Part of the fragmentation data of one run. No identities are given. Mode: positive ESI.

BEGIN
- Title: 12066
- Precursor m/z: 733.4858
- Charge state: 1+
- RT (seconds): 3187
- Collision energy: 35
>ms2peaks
715.3755, 137
602.2911, 999
574.3366, 112
503.2241, 54
489.1957, 442
461.2233, 81
390.1476, 68
END

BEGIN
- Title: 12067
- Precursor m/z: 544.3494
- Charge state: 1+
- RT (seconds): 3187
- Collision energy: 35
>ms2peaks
526.2729, 178
413.1620, 999
300.0895, 684
272.1735, 63
245.1890, 56
END

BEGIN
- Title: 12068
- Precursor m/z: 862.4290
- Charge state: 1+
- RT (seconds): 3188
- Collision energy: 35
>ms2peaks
844.4941, 169
731.2789, 999
713.3759, 57
706.2145, 57
703.2522, 109
635.3099, 76
600.3622, 468
572.3583, 111
555.3610, 43
414.1420, 50
END

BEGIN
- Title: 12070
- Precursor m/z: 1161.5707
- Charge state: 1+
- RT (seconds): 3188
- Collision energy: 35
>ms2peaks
1150.8918, 441
1143.6296, 471
1128.7087, 801
1078.9302, 470
1053.4844, 622
1048.7361, 999
1047.6418, 436
955.4012, 839
875.8999, 614
671.2894, 539
END

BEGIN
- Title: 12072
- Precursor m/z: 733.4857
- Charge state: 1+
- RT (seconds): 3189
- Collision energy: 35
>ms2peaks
715.4164, 153
602.3491, 999
574.2939, 137
503.2781, 58
489.1767, 456
461.2358, 85
390.1252, 90
END

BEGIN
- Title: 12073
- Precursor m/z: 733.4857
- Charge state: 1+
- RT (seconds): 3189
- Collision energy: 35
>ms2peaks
715.4269, 150
603.3193, 241
602.2875, 999
574.3004, 102
490.2792, 92
489.2163, 425
461.2716, 62
390.1579, 88
END

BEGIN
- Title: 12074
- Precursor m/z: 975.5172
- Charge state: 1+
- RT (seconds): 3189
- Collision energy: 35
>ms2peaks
957.5256, 999
956.5854, 169
852.2688, 276
848.3168, 219
810.2408, 591
792.3339, 427
738.8543, 171
730.5662, 365
688.5740, 191
661.5768, 182
END

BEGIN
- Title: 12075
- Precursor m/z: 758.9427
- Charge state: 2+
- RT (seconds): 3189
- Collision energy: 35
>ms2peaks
1257.6910, 883
1239.5372, 447
953.5698, 243
740.2721, 390
594.2697, 791
566.2864, 402
549.3405, 238
481.1292, 999
477.3578, 295
463.2106, 328
END

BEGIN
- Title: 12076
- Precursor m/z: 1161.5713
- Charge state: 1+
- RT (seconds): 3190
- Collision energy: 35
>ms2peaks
1123.2219, 826
1118.2225, 999
1110.5110, 940
1052.8169, 303
1029.9409, 287
995.3870, 274
961.3008, 347
935.8757, 268
907.1389, 267
842.6239, 277
END

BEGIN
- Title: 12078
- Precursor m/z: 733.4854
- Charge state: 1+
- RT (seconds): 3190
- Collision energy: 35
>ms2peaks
715.3692, 155
602.2996, 999
574.2842, 104
503.3411, 52
489.1834, 463
461.3069, 70
390.1086, 74
END

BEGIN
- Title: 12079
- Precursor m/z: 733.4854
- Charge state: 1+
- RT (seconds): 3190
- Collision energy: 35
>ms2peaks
716.3506, 48
715.4144, 127
603.3358, 200
602.3211, 999
574.3659, 109
490.2408, 97
489.2160, 449
461.2690, 66
390.1356, 69
END

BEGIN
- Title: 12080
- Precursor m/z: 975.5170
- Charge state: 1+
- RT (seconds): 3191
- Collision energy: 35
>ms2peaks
957.4988, 999
899.9590, 453
810.3906, 566
752.3079, 435
746.4128, 404
744.4581, 487
735.5799, 626
703.3277, 429
672.4264, 395
647.1937, 409
END

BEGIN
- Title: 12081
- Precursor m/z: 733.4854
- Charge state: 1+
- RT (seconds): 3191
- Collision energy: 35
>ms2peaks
717.4312, 257
604.4650, 999
603.4858, 422
602.4736, 114
576.4830, 98
575.4581, 81
491.3154, 320
490.2125, 298
489.2925, 141
391.1646, 97
END

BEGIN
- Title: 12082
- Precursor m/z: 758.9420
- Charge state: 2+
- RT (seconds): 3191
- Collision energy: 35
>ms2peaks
1013.3367, 250
740.3375, 218
627.5389, 292
594.4102, 999
576.2711, 494
566.1099, 379
548.3779, 298
523.3208, 300
495.3076, 239
481.1773, 243
END

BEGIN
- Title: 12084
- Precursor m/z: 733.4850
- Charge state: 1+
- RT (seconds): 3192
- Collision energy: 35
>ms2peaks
716.4389, 49
715.3873, 141
603.3348, 294
602.3182, 999
574.3345, 102
490.2327, 106
489.2064, 418
461.2242, 79
390.1544, 73
END

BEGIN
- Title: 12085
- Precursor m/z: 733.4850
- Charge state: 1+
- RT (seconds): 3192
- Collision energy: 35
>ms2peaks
717.5292, 200
604.3807, 999
603.2823, 368
602.2480, 102
576.3969, 122
575.3321, 59
505.3006, 51
491.2562, 317
490.2368, 291
489.2163, 98
END

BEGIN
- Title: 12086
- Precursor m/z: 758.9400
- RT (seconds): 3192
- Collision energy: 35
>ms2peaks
740.5635, 580
693.4504, 555
672.5257, 489
664.8564, 358
627.1768, 558
594.3658, 681
566.4322, 999
546.2390, 509
541.4279, 489
486.4693, 521
END

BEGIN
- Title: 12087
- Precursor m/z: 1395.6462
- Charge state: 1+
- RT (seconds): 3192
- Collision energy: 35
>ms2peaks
1221.3311, 553
1213.3794, 693
1210.2979, 781
1209.2775, 999
1111.0426, 550
1081.6182, 463
1002.6710, 724
855.3031, 478
812.4319, 529
779.9663, 437
END

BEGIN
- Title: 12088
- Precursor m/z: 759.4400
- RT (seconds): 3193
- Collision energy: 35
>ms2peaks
741.4374, 471
693.6306, 253
672.5246, 281
594.3757, 999
566.3920, 538
564.2443, 596
548.0587, 470
486.2698, 229
481.2009, 518
477.1909, 233
END

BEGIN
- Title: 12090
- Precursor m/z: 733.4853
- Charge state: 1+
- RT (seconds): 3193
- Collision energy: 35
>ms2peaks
717.4631, 240
604.3658, 999
603.5263, 517
602.4766, 86
576.4677, 90
575.5352, 73
491.3136, 390
490.2297, 290
489.1633, 97
463.3298, 73
END

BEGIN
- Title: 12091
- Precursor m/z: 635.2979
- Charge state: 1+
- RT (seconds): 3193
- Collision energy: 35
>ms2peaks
618.4183, 50
617.7359, 55
469.9454, 66
373.1733, 999
356.2009, 67
345.3381, 106
263.0950, 866
214.1598, 75
END

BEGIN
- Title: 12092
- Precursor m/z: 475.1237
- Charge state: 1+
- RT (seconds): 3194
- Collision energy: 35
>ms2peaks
271.0818, 999
END

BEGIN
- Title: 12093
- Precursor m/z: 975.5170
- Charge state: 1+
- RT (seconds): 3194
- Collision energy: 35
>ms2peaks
955.2065, 410
938.5213, 715
916.6999, 999
826.5011, 410
820.1031, 439
811.2098, 606
782.1186, 452
716.0195, 422
641.7308, 515
632.9452, 432
END

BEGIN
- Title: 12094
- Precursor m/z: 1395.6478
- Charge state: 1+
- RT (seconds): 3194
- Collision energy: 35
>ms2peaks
1322.3691, 999
1287.3762, 143
1286.7108, 737
1145.0007, 203
1111.5588, 306
1063.8855, 128
1058.1667, 109
896.8567, 637
659.5208, 185
END

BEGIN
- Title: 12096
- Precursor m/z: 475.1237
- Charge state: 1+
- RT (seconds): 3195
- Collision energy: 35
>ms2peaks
271.0817, 999
END

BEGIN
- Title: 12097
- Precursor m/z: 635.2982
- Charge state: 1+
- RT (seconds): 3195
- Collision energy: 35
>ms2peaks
617.2958, 50
470.3119, 76
373.2065, 999
356.1462, 133
345.2964, 143
263.1301, 726
214.1978, 78
END

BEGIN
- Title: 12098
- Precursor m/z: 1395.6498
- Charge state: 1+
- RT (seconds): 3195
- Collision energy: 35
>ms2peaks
1376.4766, 261
1280.3086, 244
1256.4561, 273
1246.7830, 386
917.6460, 632
854.7238, 269
782.6412, 312
726.5098, 236
695.0562, 999
572.1548, 899
END

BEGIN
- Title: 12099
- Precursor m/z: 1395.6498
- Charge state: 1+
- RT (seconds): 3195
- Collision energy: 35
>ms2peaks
1364.9656, 341
1363.8059, 674
1335.1882, 999
1291.8026, 454
1231.1060, 536
1162.7262, 980
1097.1448, 802
803.0717, 487
787.7648, 374
602.3175, 322
END

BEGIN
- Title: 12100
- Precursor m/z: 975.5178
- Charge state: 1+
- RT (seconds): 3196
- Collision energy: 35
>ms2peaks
959.5068, 755
958.3894, 999
948.7946, 811
925.5436, 412
832.2152, 762
797.4708, 385
748.0417, 666
742.3162, 428
715.5353, 473
634.0716, 414
END

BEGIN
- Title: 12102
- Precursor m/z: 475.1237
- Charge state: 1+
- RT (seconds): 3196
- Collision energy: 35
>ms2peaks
271.0959, 999
END

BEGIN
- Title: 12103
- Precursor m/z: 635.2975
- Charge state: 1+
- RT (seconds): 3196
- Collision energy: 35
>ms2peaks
470.1111, 52
373.2134, 999
356.2046, 96
345.1953, 146
263.1832, 799
214.0910, 79
END

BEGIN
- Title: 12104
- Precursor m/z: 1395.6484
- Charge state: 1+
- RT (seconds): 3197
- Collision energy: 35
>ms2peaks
1376.4244, 380
1364.7091, 535
1338.6390, 349
1274.4138, 593
1237.9851, 999
1082.8734, 429
1064.5059, 597
1055.7723, 725
1007.4863, 467
652.3971, 470
END

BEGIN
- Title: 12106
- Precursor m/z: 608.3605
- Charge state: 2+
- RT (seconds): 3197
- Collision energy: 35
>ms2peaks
1084.5121, 159
956.5182, 449
953.7680, 53
730.3856, 999
544.1146, 140
542.7995, 468
541.2214, 61
477.4693, 141
461.3162, 168
355.2313, 353
END

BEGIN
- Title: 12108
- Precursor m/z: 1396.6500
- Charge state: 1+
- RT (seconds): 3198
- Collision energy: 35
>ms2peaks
1380.9392, 363
1360.7594, 999
1330.9524, 958
1325.1194, 787
1150.7921, 819
1001.2513, 465
933.5608, 414
775.1299, 407
713.4009, 539
377.2852, 697
END

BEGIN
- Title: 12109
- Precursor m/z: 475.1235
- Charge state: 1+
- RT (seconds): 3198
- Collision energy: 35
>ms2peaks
272.0775, 999
271.0880, 912
END

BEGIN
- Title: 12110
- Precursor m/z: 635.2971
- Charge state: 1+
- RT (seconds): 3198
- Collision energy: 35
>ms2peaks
618.3884, 88
471.3293, 128
374.1346, 710
373.1335, 964
357.1812, 87
346.2620, 95
345.2745, 97
264.1936, 337
263.1155, 999
214.0896, 97
END

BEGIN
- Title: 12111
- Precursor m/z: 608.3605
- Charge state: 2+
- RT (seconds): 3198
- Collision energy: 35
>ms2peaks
1084.5648, 176
956.4719, 353
953.6013, 70
730.3839, 999
544.1761, 79
542.8023, 408
477.3969, 175
461.3010, 68
355.2422, 335
260.2205, 69
END

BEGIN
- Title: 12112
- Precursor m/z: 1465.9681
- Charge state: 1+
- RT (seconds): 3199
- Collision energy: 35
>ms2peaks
1427.7113, 999
1364.2875, 613
1350.8213, 128
1216.4561, 311
1052.3772, 174
1018.4684, 116
752.9885, 334
732.4253, 658
675.2013, 305
576.6638, 443
END

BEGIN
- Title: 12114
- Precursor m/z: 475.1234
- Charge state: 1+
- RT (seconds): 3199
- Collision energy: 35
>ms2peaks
272.1166, 809
271.1133, 999
END

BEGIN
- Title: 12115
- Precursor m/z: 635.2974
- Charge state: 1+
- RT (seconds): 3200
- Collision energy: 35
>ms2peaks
471.2543, 76
374.1577, 689
373.1350, 999
357.1748, 85
356.2242, 123
346.2812, 129
345.1630, 115
264.2172, 346
263.1608, 999
214.1306, 102
END

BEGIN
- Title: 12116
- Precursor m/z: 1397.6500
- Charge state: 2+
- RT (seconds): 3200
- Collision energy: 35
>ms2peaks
1992.8542, 999
1978.3429, 958
1965.5262, 165
1955.0026, 119
1945.9901, 163
1919.7278, 371
1916.0868, 113
1906.8358, 107
1883.2560, 168
1760.7025, 117
END

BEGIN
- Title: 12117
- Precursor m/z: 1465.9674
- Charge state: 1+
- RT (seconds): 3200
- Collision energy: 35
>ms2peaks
1420.8234, 526
1390.7535, 999
1352.4436, 344
1351.3027, 843
1327.0967, 580
1300.3492, 844
1278.9390, 928
952.8033, 359
904.4708, 663
776.1470, 739
END

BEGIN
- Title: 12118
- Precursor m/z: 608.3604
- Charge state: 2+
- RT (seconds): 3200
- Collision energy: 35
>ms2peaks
1084.4805, 195
956.5108, 429
953.7229, 68
843.4094, 54
730.3290, 999
544.3393, 97
542.8044, 460
477.4814, 145
461.2632, 57
355.2913, 317
END

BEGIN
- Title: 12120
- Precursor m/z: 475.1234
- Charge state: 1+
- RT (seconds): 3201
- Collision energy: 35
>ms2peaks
272.1640, 999
271.0940, 838
END

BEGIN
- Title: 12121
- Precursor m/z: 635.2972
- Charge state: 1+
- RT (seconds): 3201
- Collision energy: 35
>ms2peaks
619.2242, 88
618.3282, 150
471.2773, 111
374.2702, 683
373.2378, 723
346.1473, 122
345.1579, 117
264.1592, 403
263.1209, 999
214.2111, 80
END

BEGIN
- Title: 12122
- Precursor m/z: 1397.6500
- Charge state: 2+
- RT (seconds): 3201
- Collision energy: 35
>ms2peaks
1998.0294, 123
1994.2712, 83
1988.8322, 147
1973.8503, 999
1964.9613, 86
1960.1515, 744
1956.0992, 208
1949.8235, 546
1931.2986, 545
1891.5233, 75
END

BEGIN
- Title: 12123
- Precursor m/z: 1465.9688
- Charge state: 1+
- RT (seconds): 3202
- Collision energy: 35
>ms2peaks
1429.9191, 705
1407.4712, 462
1384.7686, 975
1333.9330, 502
1256.7256, 394
1241.7177, 757
971.8567, 464
947.5668, 999
605.8557, 578
431.3604, 401
END

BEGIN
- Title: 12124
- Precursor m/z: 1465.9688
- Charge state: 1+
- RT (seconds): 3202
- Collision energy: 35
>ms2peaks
1398.7633, 143
1257.5144, 77
1219.2233, 143
1119.9673, 93
892.5387, 125
833.1735, 99
733.4329, 999
700.2692, 110
602.4076, 138
574.1822, 166
END

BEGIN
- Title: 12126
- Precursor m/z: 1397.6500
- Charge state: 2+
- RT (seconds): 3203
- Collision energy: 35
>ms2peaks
1986.3616, 445
1984.1659, 838
1982.5667, 507
1978.8131, 208
1974.1278, 581
1972.9994, 199
1968.9398, 438
1966.4309, 578
1934.4425, 999
1927.9091, 240
END

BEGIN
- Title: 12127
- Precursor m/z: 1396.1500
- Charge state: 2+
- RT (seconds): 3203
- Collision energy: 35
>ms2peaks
1997.2283, 340
1995.5173, 999
1987.6619, 601
1980.9664, 371
1969.7317, 615
1958.8719, 654
1949.2297, 594
1919.8250, 342
1892.5587, 782
1840.5905, 462
END

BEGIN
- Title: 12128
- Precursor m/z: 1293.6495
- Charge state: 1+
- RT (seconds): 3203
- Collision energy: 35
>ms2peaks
1266.6333, 452
1253.5847, 777
1238.7129, 681
1219.0769, 429
1218.4548, 510
1175.0605, 999
983.6515, 433
700.5863, 563
673.2624, 554
659.2446, 431
END

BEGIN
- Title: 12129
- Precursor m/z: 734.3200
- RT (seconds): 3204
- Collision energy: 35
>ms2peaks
715.3828, 124
603.3211, 151
602.3304, 999
574.3784, 116
503.2064, 41
490.1798, 45
489.2216, 422
461.2242, 70
390.1846, 69
END

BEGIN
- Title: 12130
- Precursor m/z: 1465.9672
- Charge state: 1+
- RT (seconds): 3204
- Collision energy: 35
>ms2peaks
1449.1517, 139
1444.1617, 241
1405.1368, 131
1400.4376, 369
1336.0231, 200
1081.4629, 171
1067.4567, 146
733.5616, 999
667.8854, 265
602.1389, 265
END

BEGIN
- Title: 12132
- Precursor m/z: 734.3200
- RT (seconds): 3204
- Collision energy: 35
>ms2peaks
715.3675, 152
603.3338, 166
602.3223, 999
574.3893, 107
503.2454, 41
490.3364, 63
489.2277, 453
461.2089, 73
390.1864, 70
END

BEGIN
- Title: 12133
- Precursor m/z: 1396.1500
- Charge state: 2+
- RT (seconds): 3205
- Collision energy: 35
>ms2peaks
1977.6532, 785
1967.0831, 460
1957.5149, 447
1956.7435, 649
1944.4967, 439
1943.2450, 289
1942.0734, 309
1935.3920, 431
1888.2494, 999
1850.5521, 305
END

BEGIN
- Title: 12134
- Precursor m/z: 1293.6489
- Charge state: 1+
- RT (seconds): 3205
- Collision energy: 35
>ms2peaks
1279.2051, 401
1241.5433, 246
1240.0256, 999
1230.5956, 582
1196.5768, 215
1187.9221, 303
951.3254, 195
824.3325, 693
520.8779, 202
421.3874, 156
END

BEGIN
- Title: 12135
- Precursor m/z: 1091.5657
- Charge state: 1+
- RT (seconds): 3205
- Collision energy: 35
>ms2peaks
1004.4976, 615
928.9600, 138
913.7677, 151
906.3357, 999
802.1620, 455
722.6498, 225
488.4570, 262
END

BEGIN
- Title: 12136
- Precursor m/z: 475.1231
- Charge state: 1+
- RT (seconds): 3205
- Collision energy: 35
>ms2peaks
273.0973, 920
272.0857, 999
271.0781, 880
END

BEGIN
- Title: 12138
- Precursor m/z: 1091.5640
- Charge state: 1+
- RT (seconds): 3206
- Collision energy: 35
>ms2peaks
1078.1790, 999
1046.1123, 182
947.7925, 169
944.6116, 825
927.8779, 273
864.4049, 278
861.9692, 160
550.7036, 142
426.3625, 267
366.9118, 296
END

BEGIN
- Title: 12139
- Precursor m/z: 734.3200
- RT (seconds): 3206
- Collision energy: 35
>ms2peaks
715.4001, 121
603.3937, 158
602.2838, 999
574.3912, 111
503.2356, 46
490.2982, 53
489.1868, 390
461.2314, 74
390.1268, 78
END

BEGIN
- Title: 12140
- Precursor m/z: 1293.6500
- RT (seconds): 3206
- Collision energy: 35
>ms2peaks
1275.2843, 489
1250.1110, 145
1224.6338, 634
1180.1567, 136
1154.1799, 999
1126.0044, 590
1081.5505, 794
779.5102, 215
775.9714, 471
643.7327, 221
END

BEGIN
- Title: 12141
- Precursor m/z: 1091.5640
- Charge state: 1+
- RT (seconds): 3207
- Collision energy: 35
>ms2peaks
1075.2397, 563
1073.9114, 811
1053.0491, 837
1049.6604, 658
978.1414, 999
959.5968, 781
942.4407, 639
926.9720, 957
761.3948, 433
599.9928, 466
END

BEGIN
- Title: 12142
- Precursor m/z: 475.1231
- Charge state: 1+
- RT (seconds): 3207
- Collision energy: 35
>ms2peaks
273.0785, 999
272.1642, 842
271.0826, 772
END

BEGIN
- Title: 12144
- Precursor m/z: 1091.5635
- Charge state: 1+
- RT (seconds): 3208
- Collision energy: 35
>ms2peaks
1074.6836, 999
1073.5085, 936
1031.3729, 544
1013.7332, 528
986.4530, 503
960.6875, 796
907.6824, 762
878.6095, 700
748.3181, 487
459.4272, 708
END

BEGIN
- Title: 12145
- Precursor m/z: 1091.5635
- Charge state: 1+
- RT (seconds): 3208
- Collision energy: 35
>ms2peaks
970.5153, 701
960.9741, 608
927.7134, 503
911.6875, 999
902.7247, 646
888.1125, 650
887.1299, 608
760.6512, 561
729.3906, 625
612.2614, 548
END

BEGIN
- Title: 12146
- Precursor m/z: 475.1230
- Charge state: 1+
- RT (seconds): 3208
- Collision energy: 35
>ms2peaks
273.1129, 999
272.1265, 759
271.0799, 791
END

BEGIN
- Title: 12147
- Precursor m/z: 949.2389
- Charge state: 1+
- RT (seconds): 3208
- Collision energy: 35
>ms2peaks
931.5474, 341
930.4545, 559
910.5934, 255
829.5168, 309
817.4206, 943
799.3666, 914
786.5942, 257
718.6863, 363
686.3463, 999
631.3307, 431
END

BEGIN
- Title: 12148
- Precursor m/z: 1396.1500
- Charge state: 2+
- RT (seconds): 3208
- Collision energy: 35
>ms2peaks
1994.9047, 369
1986.1111, 999
1978.9304, 184
1974.5125, 117
1962.5437, 135
1956.4904, 131
1945.0599, 251
1940.1115, 127
1937.7760, 258
1904.5320, 114
END

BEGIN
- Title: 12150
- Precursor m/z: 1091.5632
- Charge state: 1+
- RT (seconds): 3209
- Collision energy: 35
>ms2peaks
1074.4956, 999
1073.4691, 482
1057.6124, 439
994.6289, 445
960.8225, 470
928.7866, 931
922.4999, 537
844.5287, 502
833.9316, 459
775.8626, 464
END

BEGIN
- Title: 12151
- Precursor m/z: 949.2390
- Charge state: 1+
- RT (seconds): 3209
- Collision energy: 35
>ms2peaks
930.4072, 411
818.2584, 176
817.2393, 962
800.4276, 222
799.3306, 999
687.5316, 166
686.2632, 594
652.3819, 210
631.3898, 270
544.2904, 252
END

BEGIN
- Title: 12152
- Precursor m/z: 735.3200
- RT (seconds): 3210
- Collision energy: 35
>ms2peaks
716.4042, 233
604.3232, 242
603.3355, 999
602.3863, 322
575.3986, 110
574.3566, 54
491.2298, 114
490.2098, 397
489.1641, 200
391.1876, 65
END

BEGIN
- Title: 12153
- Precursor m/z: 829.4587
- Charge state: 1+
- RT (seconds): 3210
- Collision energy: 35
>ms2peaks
811.4203, 700
716.5921, 332
697.5571, 412
631.2192, 850
613.4589, 484
585.4683, 379
473.3548, 999
454.9482, 429
437.3319, 929
425.3384, 336
END

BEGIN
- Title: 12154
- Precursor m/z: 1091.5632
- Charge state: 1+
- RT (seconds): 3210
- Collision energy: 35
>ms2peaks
1037.1875, 999
1036.4335, 923
1027.8644, 508
1026.7107, 603
1011.1582, 426
1001.6432, 422
960.8649, 518
934.6228, 974
931.3169, 590
409.4367, 424
END

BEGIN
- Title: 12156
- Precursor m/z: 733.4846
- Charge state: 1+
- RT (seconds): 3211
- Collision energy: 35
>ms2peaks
715.3901, 145
602.2862, 999
574.3054, 127
503.2319, 54
489.2009, 451
461.2388, 76
390.0867, 84
END

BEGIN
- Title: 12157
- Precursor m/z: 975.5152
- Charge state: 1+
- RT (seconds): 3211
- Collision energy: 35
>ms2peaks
957.7146, 260
894.1807, 349
889.9832, 494
862.4037, 638
771.2001, 999
770.2394, 480
671.4720, 291
574.1253, 302
566.5516, 237
565.4657, 323
END

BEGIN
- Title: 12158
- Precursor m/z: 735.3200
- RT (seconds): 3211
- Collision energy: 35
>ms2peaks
717.4299, 52
716.4017, 172
604.4241, 166
603.2874, 999
602.2514, 200
575.3528, 91
491.2315, 45
490.2240, 329
489.2021, 173
462.2837, 70
END

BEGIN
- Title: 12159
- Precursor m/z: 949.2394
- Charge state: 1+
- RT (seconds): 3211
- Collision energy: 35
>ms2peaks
930.4549, 350
832.4836, 116
818.5767, 103
817.3506, 999
799.4210, 786
771.0464, 149
686.3947, 883
672.4382, 113
631.4363, 547
544.3644, 277
END

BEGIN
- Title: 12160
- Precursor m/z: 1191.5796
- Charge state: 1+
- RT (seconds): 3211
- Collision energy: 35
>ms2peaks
1174.4866, 505
1100.8501, 999
1078.4891, 690
1077.8186, 481
1027.8184, 582
1027.1685, 573
983.4368, 389
887.5288, 710
527.4221, 577
515.8239, 400
END

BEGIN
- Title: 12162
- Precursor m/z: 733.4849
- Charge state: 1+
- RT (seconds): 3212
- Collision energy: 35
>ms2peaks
715.4727, 133
602.2820, 999
574.3947, 128
503.3559, 45
489.1976, 433
461.2238, 64
390.1098, 74
END

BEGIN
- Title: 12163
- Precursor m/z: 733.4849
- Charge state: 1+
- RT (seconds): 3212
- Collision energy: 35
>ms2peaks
716.3397, 61
715.3807, 131
603.4167, 233
602.3162, 999
588.1790, 120
574.2886, 91
490.2991, 96
489.1941, 418
461.2578, 66
390.1940, 58
END

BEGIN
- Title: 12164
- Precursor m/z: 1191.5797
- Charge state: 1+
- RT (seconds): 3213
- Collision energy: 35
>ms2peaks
1173.0183, 539
1169.3177, 507
1156.9094, 556
1147.6462, 630
1146.7155, 490
1100.5051, 776
1089.6257, 686
989.6544, 859
959.4425, 494
887.5717, 999
END

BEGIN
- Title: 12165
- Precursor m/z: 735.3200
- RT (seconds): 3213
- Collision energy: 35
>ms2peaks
716.4052, 186
604.2790, 164
603.3091, 999
602.3418, 222
575.3516, 106
491.2875, 57
490.2180, 374
489.1930, 177
462.3319, 62
391.1589, 53
END

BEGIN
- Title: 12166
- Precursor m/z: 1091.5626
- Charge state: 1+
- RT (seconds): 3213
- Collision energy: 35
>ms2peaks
1070.4524, 439
1048.6465, 393
1036.7069, 999
1027.8726, 581
978.8452, 530
977.7156, 970
946.4285, 901
881.2581, 730
872.5931, 582
831.8145, 486
END

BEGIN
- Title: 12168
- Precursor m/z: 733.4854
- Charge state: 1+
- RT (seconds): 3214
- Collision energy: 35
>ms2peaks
715.4587, 130
602.2868, 999
574.2794, 121
503.1563, 44
489.2644, 445
461.3345, 60
390.2268, 82
END

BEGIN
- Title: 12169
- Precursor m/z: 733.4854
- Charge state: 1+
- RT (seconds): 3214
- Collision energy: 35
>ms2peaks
716.3742, 82
715.3858, 148
603.4016, 224
602.3128, 999
588.2380, 200
574.3377, 99
490.3296, 78
489.2040, 417
461.2221, 61
390.1542, 72
END

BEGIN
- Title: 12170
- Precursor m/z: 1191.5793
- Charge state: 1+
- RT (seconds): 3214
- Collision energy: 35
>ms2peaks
1125.1637, 574
1077.5978, 619
1069.6761, 615
1041.6056, 849
979.3562, 605
835.4071, 999
815.6608, 605
810.3471, 509
716.3955, 560
687.4537, 934
END

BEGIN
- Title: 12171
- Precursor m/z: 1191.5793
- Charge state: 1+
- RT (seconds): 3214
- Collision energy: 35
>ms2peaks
1177.5197, 929
1174.8093, 996
1157.6149, 714
1093.9094, 839
1091.9470, 595
1070.1588, 739
1064.9923, 709
1061.7103, 662
996.0906, 687
859.2445, 999
END

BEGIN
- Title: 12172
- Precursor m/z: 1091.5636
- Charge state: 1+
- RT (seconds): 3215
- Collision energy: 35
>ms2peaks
1079.1047, 562
1036.4297, 613
1003.6152, 826
1001.1428, 794
974.5205, 580
930.8085, 564
885.2422, 566
881.0199, 999
719.0912, 503
694.0303, 547
END

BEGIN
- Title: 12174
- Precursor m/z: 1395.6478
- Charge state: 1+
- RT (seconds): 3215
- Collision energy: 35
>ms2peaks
1360.4102, 324
1347.7388, 999
1312.7241, 383
1288.5955, 418
1264.0076, 178
1249.6825, 173
1191.7717, 592
1056.2939, 302
1040.6528, 443
703.9357, 527
END

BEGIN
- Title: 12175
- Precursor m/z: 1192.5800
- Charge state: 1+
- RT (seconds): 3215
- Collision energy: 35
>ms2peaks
1174.8354, 969
1174.1084, 775
1109.5958, 999
1100.8182, 512
1081.5808, 838
1061.8462, 839
1032.1703, 519
813.4152, 563
699.0527, 515
575.5803, 417
END

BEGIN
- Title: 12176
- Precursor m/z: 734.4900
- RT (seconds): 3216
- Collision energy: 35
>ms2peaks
716.4119, 119
715.4531, 138
645.2886, 105
603.4055, 237
602.3232, 999
588.1882, 527
574.3257, 110
490.1401, 79
489.2033, 366
461.2367, 70
END

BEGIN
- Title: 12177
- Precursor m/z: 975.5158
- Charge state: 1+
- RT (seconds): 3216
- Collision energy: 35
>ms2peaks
957.5368, 999
909.6032, 633
860.2624, 530
846.6567, 408
844.5432, 491
843.3073, 838
794.5156, 403
792.4218, 679
771.2198, 648
633.5755, 410
END

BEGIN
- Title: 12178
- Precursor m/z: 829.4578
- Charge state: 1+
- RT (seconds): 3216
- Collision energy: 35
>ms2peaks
811.4077, 572
802.3692, 434
698.5650, 385
631.2481, 999
613.4630, 717
595.3946, 335
473.2805, 979
455.3773, 760
437.2031, 524
425.3882, 296
END

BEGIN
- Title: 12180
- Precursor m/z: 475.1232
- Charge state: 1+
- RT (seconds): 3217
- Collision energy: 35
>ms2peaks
271.1079, 999
END

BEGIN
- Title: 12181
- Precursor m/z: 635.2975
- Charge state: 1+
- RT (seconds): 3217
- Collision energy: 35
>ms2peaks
618.3243, 56
504.0867, 66
470.2350, 61
373.1134, 999
356.2177, 121
345.1254, 128
263.1903, 680
214.1885, 66
END

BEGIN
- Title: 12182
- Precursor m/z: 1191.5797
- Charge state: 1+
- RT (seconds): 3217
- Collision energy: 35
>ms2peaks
1173.6338, 999
1122.6072, 376
1119.4004, 920
1116.9647, 380
1026.6458, 427
1003.1927, 418
995.6222, 543
898.0151, 838
895.4819, 650
753.3002, 537
END

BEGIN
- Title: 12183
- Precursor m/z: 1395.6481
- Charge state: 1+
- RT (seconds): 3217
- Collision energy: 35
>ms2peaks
1329.8650, 764
1305.1537, 839
1264.8186, 676
1211.7877, 668
1209.6011, 706
1202.7332, 868
1116.7606, 962
1111.6233, 926
868.4902, 999
793.3802, 601
END

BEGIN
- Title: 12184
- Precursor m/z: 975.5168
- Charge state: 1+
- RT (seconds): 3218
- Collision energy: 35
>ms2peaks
957.0444, 999
945.7547, 681
867.1376, 465
852.4877, 525
843.5687, 765
725.9222, 488
715.3240, 524
694.5093, 419
564.2552, 489
486.3281, 586
END

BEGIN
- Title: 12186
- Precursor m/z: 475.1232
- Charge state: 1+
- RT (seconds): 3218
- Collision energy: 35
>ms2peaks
271.1071, 999
END

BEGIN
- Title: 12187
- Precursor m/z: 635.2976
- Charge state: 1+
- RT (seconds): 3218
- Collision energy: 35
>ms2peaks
504.2908, 101
470.2167, 59
373.1016, 999
356.1746, 114
345.2051, 107
263.1135, 741
214.1537, 81
END

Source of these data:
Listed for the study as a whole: food metagenome, blank sample
MS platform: LTQ-FT (Thermo Fisher Scientific)
This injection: organism: food metagenome; food: Natto
Title: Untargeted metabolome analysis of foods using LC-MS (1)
